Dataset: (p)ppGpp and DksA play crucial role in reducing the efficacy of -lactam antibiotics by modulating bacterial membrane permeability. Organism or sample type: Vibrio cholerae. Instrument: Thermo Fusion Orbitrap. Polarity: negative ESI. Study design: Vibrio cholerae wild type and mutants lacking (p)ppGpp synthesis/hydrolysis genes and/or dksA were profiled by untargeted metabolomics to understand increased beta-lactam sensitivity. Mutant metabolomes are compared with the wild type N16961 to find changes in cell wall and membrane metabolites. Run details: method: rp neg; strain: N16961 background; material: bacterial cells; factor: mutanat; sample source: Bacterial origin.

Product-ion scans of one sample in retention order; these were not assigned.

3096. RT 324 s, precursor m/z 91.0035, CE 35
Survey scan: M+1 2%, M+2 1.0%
strong (>30%): 58.0420 66.4666 86.4242 88.3608

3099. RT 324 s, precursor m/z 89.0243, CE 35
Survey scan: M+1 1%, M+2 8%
strong (>30%): 89.0241
medium (5-30%): 66.9492 73.1471

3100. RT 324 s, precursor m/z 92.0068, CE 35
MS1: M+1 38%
strong (>30%): 63.1269 69.8802 72.1332 72.8017 78.6748

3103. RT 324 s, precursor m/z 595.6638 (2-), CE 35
strong (>30%): 78.9588 595.6638
medium (5-30%): 58.6874 61.2364 109.6768 113.2771 156.5996 158.9248 188.9001 242.0425 272.9573 305.0183 314.1891 323.0294 348.2235 384.9825 402.9950 442.1944 603.2643 788.3306 894.5383 955.4080

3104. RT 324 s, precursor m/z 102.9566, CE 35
strong (>30%): 50.7243 51.5409 55.9717 56.5895 58.5188 63.3457 63.7652 91.0498

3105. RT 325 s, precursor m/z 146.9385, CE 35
strong (>30%): 61.9881

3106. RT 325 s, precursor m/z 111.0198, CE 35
strong (>30%): 50.6299 51.1884 52.0192 55.3248 61.2472 62.3303 71.2362 82.8117 111.0195

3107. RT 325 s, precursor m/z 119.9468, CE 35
strong (>30%): 61.9881
medium (5-30%): 83.0265 89.0043 102.2350 110.3260

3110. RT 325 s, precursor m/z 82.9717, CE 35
strong (>30%): 64.9081 66.4506 77.3291

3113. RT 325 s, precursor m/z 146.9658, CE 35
strong (>30%): 61.9881

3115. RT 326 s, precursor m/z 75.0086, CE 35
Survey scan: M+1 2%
strong (>30%): 75.0085
medium (5-30%): 53.9844 53.9940 56.3835 59.8896 65.6046

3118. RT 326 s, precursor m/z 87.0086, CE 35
strong (>30%): 50.4684 52.4987 58.9734 60.8659 61.3257 68.2291 73.6773 75.4228 79.1641 79.7701 87.0085

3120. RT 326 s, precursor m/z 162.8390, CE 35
strong (>30%): 61.9879 75.9071 77.0731 98.0075 131.9883 162.8387

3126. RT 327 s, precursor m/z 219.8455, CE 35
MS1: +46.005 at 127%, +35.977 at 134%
strong (>30%): 90.9313 131.0072 153.0281 160.1941 189.8282

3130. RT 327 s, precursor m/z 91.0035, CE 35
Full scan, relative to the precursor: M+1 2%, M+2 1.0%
strong (>30%): 53.3637 55.1099 57.1373 63.0614 63.9025 76.8138 78.6508 80.1133

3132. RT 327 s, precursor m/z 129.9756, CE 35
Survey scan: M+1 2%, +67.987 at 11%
strong (>30%): 61.9881
weak (<5%): 52.9697 67.0997 105.8819

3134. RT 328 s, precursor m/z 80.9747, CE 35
strong (>30%): 50.3422 50.4686 58.5033 64.5975 71.9572 72.8798

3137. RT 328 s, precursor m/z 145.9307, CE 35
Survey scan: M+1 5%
strong (>30%): 61.9879
medium (5-30%): 56.2286 70.2102 77.2420 103.3139

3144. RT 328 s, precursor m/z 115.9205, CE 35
strong (>30%): 66.9377 99.9254 111.0270 115.9203

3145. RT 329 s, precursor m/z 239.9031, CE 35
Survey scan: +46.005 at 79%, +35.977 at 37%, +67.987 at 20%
strong (>30%): 149.9840 149.9973 150.0115 150.0190 150.0387 162.0677

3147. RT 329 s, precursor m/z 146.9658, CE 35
strong (>30%): 61.9881

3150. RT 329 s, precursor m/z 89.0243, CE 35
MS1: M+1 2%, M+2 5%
strong (>30%): 89.0241
medium (5-30%): 54.0934 59.0134 72.9756 80.6042

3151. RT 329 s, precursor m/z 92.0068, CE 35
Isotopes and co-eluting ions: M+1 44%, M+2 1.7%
strong (>30%): 57.4464 69.8292 71.4278

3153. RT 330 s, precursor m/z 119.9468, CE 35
strong (>30%): 61.9881
medium (5-30%): 63.8854 68.9066 96.9365 108.8824 108.9818

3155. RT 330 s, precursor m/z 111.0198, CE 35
strong (>30%): 54.0152 84.9093 91.0798 111.0196

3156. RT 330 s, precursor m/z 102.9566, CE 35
strong (>30%): 52.4533 55.2843 59.3073 60.4969 68.2528 73.6096 73.6877 91.6394 95.4975

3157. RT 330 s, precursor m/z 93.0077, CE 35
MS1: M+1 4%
strong (>30%): 52.0871 53.6590 55.2614 61.3277 61.8422 62.2899 79.2201 80.1575 81.9091 88.9863

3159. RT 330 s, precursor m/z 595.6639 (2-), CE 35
strong (>30%): 78.9587 384.9841 595.6631
medium (5-30%): 51.8702 59.5786 69.9782 85.2759 102.5126 111.0196 144.1018 158.9251 272.9569 402.9945 442.1952 586.6579 603.2645 643.5933 719.0212 762.6461 877.2379 883.2244 917.4221

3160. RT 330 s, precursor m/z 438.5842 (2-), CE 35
strong (>30%): 78.9587 128.0347 158.9249 402.9952 438.5840
medium (5-30%): 69.3299 69.4962 76.0137 77.2930 90.5279 91.2190 97.5662 103.8871 110.0694 160.4872 183.2682 213.7516 217.0450 252.6049 275.7015 599.7726

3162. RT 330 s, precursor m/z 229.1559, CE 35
strong (>30%): 55.0538 57.0072 123.1312 138.9642 149.9811 149.9883 150.0027 150.0098 154.9594 182.9544 229.1561

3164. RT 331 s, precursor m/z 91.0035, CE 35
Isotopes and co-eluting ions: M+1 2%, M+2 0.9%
strong (>30%): 69.8217 71.4785 76.3076 85.9067

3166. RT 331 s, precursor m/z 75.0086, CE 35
strong (>30%): 75.0085
medium (5-30%): 60.4845 64.1578 65.2830 69.9895

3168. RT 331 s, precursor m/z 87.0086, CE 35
strong (>30%): 51.7019 68.3535 71.2929 79.5170 87.0084

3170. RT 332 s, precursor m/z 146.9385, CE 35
strong (>30%): 61.9881

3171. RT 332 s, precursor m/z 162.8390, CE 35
strong (>30%): 58.0517 61.9880 108.5739 140.3839 162.8388
medium (5-30%): 67.1908 148.4557 149.3360

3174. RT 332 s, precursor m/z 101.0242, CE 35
strong (>30%): 52.2073 56.2245 58.6533 62.2755 82.0892

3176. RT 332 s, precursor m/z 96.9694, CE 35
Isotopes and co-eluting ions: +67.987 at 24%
strong (>30%): 78.9588 79.9572
medium (5-30%): 94.0744

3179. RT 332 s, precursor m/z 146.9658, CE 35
strong (>30%): 61.9881

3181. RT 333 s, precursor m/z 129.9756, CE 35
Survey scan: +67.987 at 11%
strong (>30%): 61.9881
weak (<5%): 56.5078 59.2994 59.5522 61.0988 63.5781 68.7498 73.8068 105.7497

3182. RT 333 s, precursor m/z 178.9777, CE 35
strong (>30%): 90.9978 134.9874
medium (5-30%): 54.0069 64.9287

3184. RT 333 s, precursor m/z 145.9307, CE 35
strong (>30%): 61.9879 93.0648 114.9898 120.9429
medium (5-30%): 138.1591

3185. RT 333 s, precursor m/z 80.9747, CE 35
strong (>30%): 50.3699 51.7874 63.0170 70.6714 78.4374

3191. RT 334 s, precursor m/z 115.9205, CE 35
strong (>30%): 54.3192 61.2323 61.3039 69.4964 78.7566 99.9254 105.9087 107.3045 107.3326 115.9202

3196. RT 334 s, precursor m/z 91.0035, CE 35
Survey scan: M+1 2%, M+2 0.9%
strong (>30%): 57.8947 60.5470 60.7738 63.4993 69.3048 74.5463 86.3044 88.2876 89.0771

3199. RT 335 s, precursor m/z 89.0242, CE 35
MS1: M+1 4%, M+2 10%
strong (>30%): 89.0241
medium (5-30%): 57.9420 74.7574 87.1400

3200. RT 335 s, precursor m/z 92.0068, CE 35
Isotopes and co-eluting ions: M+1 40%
strong (>30%): 63.8262 76.6200 79.8451

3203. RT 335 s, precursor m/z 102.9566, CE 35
strong (>30%): 50.2794 51.4893 53.3840 59.0289 59.6459 62.6409 69.5185 70.7869 70.9332 74.3188 74.7321

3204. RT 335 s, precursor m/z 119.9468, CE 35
strong (>30%): 61.9880
medium (5-30%): 55.8617 73.1054 82.6492 114.1924

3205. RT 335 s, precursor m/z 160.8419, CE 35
strong (>30%): 76.9892 92.9273 104.9856 132.9811 160.8418

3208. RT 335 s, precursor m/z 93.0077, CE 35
strong (>30%): 54.0028 58.4975 61.5375 63.9599 67.3637 72.4871 77.6909 77.7927 82.8662

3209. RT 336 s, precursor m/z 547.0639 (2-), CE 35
strong (>30%): 78.9588 547.0635
medium (5-30%): 59.5564 61.2897 61.9880 63.7093 128.0349 130.2103 141.6562 143.0457 143.0786 232.2279 254.0789 272.0886 343.3974 506.0282 790.0623 822.0384

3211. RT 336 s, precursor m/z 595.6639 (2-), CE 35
strong (>30%): 78.9587 402.9953 595.6633
medium (5-30%): 64.4580 72.5068 89.2380 111.0196 117.7106 133.7033 149.9810 150.0011 158.9249 173.5549 246.9821 272.9575 323.0277 333.1915 333.7695 369.5040 384.9846 650.1021 788.3287

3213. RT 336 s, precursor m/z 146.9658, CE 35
strong (>30%): 61.9881

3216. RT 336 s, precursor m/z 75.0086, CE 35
strong (>30%): 75.0085
medium (5-30%): 52.9447 59.5861 63.7135 66.8176 72.9928

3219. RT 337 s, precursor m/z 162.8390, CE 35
strong (>30%): 61.9880 116.0168 118.9920 135.9861 137.8642 162.8385

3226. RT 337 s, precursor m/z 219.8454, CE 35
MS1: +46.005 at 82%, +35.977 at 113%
strong (>30%): 72.9944 79.4320 94.7050 100.1715 136.2806 141.3636 186.4610 212.6221

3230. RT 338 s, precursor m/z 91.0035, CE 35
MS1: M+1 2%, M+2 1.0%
strong (>30%): 55.5818 55.6878 58.9024 67.0076

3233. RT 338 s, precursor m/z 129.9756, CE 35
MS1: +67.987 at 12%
strong (>30%): 61.9881
weak (<5%): 66.9168 88.0584 111.8912

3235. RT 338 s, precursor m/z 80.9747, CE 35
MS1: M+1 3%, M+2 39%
strong (>30%): 54.9615 67.1311 71.8384

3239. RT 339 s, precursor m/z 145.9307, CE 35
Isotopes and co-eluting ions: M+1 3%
strong (>30%): 52.9845 61.9879 64.0249
medium (5-30%): 62.0080 62.0874 102.9262 141.0189

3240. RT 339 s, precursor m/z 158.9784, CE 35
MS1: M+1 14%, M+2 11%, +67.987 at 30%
strong (>30%): 102.9884 130.9834
medium (5-30%): 55.0009 68.9953 95.9428 104.1154

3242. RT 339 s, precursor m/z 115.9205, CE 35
strong (>30%): 52.2310 56.3345 60.3505 66.1402 78.6826 82.5332 84.9824 99.9256 115.9203

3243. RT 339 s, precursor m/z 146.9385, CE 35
strong (>30%): 61.9881
